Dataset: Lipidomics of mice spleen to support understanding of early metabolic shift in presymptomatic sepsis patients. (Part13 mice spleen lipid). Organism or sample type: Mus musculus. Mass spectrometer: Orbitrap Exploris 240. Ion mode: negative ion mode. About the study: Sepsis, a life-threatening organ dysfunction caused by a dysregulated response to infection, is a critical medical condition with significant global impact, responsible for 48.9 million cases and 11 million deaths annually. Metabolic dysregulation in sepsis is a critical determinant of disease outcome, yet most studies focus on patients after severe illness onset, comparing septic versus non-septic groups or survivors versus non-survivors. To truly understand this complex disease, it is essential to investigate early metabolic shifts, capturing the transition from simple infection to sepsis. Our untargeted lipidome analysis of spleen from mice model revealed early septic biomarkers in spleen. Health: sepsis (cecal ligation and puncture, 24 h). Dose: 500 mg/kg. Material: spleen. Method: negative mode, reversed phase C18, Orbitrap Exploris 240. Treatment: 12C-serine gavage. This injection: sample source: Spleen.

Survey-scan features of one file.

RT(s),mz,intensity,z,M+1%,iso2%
890,1424.251,2.9e5,1,130,-
891,875.145,9.4e5,1,72,77
891,1416.227,7.4e5,1,103,75
891,1286.194,6.8e5,-,-,-
891,789.145,3.4e5,-,-,-
891,1407.196,3.4e5,1,88,77
891,894.156,3.1e5,1,84,57
891,1086.129,1.5e6,-,-,-
891,1440.192,1.2e6,1,118,-
891,1026.163,1.2e6,-,-,-
891,1443.187,8.8e5,-,-,-
891,803.105,7.3e5,1,72,68
891,996.076,3.2e5,1,78,44
891,1180.175,3.2e5,1,49,-
892,1253.215,1.6e6,-,-,-
892,1089.126,6.0e5,-,-,-
892,1455.318,3.4e5,1,128,-
893,893.155,3.6e5,-,-,-
893,225.025,2.6e6,-,-,-
893,1248.306,9.0e5,1,87,78
893,240.059,8.7e5,-,-,-
893,298.047,7.2e5,-,-,-
893,1247.306,6.6e5,-,-,-
893,241.056,6.5e5,-,-,-
893,951.233,5.9e5,1,95,85
893,1025.252,5.2e5,1,99,83
893,299.044,4.6e5,-,-,-
893,1321.328,4.2e5,1,107,-
893,877.214,3.0e5,-,-,-
893,878.215,2.7e5,1,77,46
894,1487.289,5.3e5,1,146,-
894,995.077,3.0e5,-,-,-
895,684.606,5.8e5,1,46,42
895,1176.289,5.5e5,-,-,-
895,1442.190,1.2e6,-,-,-
895,1439.193,8.6e5,-,-,-
895,1444.184,5.5e5,1,50,-
897,1375.248,4.3e5,1,80,67
897,1451.261,3.3e5,1,122,-
898,1177.288,3.7e5,-,-,-
